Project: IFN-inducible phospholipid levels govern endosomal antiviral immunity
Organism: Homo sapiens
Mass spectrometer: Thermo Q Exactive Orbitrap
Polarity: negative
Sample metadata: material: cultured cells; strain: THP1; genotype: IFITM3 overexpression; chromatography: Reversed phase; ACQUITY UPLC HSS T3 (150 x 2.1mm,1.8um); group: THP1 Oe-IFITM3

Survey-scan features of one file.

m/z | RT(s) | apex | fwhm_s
260.8934 | 934 | 1.6e4 | 45
167.0199 | 934 | 4.8e3 | 18
458.9501 | 934 | 4.5e3 | 7
260.9768 | 935 | 1.2e4 | 58
424.9006 | 935 | 9.3e3 | 37
382.9482 | 935 | 7.3e3 | 13
440.8744 | 935 | 5.8e3 | 14
152.0712 | 936 | 4.3e3 | 7
227.0418 | 937 | 1.4e4 | 16
237.1868 | 937 | 4.2e3 | 7
446.9659 | 938 | 1.2e4 | 29
1265.9841 | 938 | 7.6e3 | 26
506.9035 | 938 | 5.0e3 | 29
309.2813 | 938 | 4.1e3 | 7
284.9172 | 939 | 4.7e3 | 25
150.0667 | 940 | 1.1e4 | 19
150.8891 | 940 | 5.5e3 | 12
325.1858 | 940 | 7.7e3 | 7
367.9368 | 940 | 4.6e3 | 37
311.1702 | 941 | 7.8e3 | 7
331.0014 | 941 | 4.6e3 | 33
232.0622 | 941 | 4.4e3 | 39
153.0917 | 942 | 4.3e3 | 17
242.1850 | 942 | 4.6e3 | 26
268.2375 | 942 | 4.5e3 | 16
172.1422 | 943 | 4.2e3 | 27
248.1413 | 944 | 4.1e3 | 10
1380.9958 | 944 | 4.3e3 | 10
410.9891 | 946 | 4.3e3 | 43
150.0667 | 947 | 1.4e4 | 6
256.2008 | 947 | 4.3e3 | 9
380.9365 | 948 | 7.6e3 | 31
285.9335 | 948 | 6.2e3 | 40
150.0556 | 949 | 4.8e3 | 23
150.0668 | 951 | 1.8e4 | 11
416.0238 | 951 | 5.1e3 | 11
255.2475 | 951 | 4.7e3 | 8
206.0938 | 951 | 4.5e3 | 16
468.9477 | 951 | 4.2e3 | 11
181.9471 | 952 | 1.1e4 | 59
301.9074 | 952 | 4.4e3 | 41
345.0171 | 953 | 4.2e3 | 27
311.1702 | 953 | 1.2e4 | 4
373.0121 | 954 | 5.0e3 | 42
340.9177 | 955 | 6.0e3 | 28
208.1095 | 955 | 4.4e3 | 39
210.0668 | 956 | 4.7e3 | 59
204.9709 | 956 | 7.0e3 | 57
255.1613 | 958 | 4.1e3 | 6
255.0736 | 958 | 1.7e4 | 67
469.0310 | 959 | 4.2e3 | 50
1165.9910 | 960 | 6.2e3 | 19
150.0667 | 961 | 1.8e4 | 5
154.9278 | 961 | 6.9e3 | 51
1281.0028 | 961 | 4.4e3 | 12
258.9143 | 961 | 6.8e3 | 35
154.0618 | 965 | 4.3e3 | 49
286.9750 | 965 | 6.2e3 | 50
150.0667 | 967 | 1.8e4 | 5
225.1250 | 967 | 4.5e3 | 51
223.0829 | 968 | 4.3e3 | 6
287.0458 | 969 | 1.3e4 | 54
352.9471 | 971 | 5.1e3 | 46
182.0822 | 971 | 4.6e3 | 33
270.9437 | 972 | 4.9e3 | 48
304.9410 | 972 | 6.5e3 | 17
270.0885 | 974 | 5.3e3 | 22
195.1392 | 975 | 4.3e3 | 46
255.2470 | 977 | 4.4e3 | 5
308.9936 | 979 | 4.3e3 | 42
253.1456 | 980 | 4.4e3 | 52
152.0825 | 981 | 4.3e3 | 47
169.0617 | 981 | 4.2e3 | 11
1380.9949 | 982 | 5.3e3 | 15
1365.9770 | 983 | 5.0e3 | 46
232.9663 | 986 | 4.2e3 | 2
342.9677 | 987 | 4.4e3 | 13
150.0668 | 987 | 1.7e4 | 7
220.1097 | 989 | 4.2e3 | 19
158.8928 | 990 | 1.6e4 | 10
311.1701 | 991 | 7.6e3 | 4
224.1411 | 992 | 4.3e3 | 11
200.9039 | 993 | 4.4e3 | 15
161.9350 | 993 | 4.1e3 | 16
164.0826 | 994 | 1.6e4 | 69
150.0668 | 995 | 2.1e4 | 19
1380.9954 | 1001 | 5.6e3 | 5
311.1703 | 1001 | 5.8e3 | 8
237.1503 | 1002 | 4.4e3 | 9
158.8928 | 1006 | 1.1e4 | 9
162.9026 | 1007 | 4.3e3 | 24
458.9222 | 1008 | 4.5e3 | 9
158.8927 | 1008 | 1.2e4 | 5
159.0146 | 1009 | 4.4e3 | 21
1380.9934 | 1016 | 5.3e3 | 7
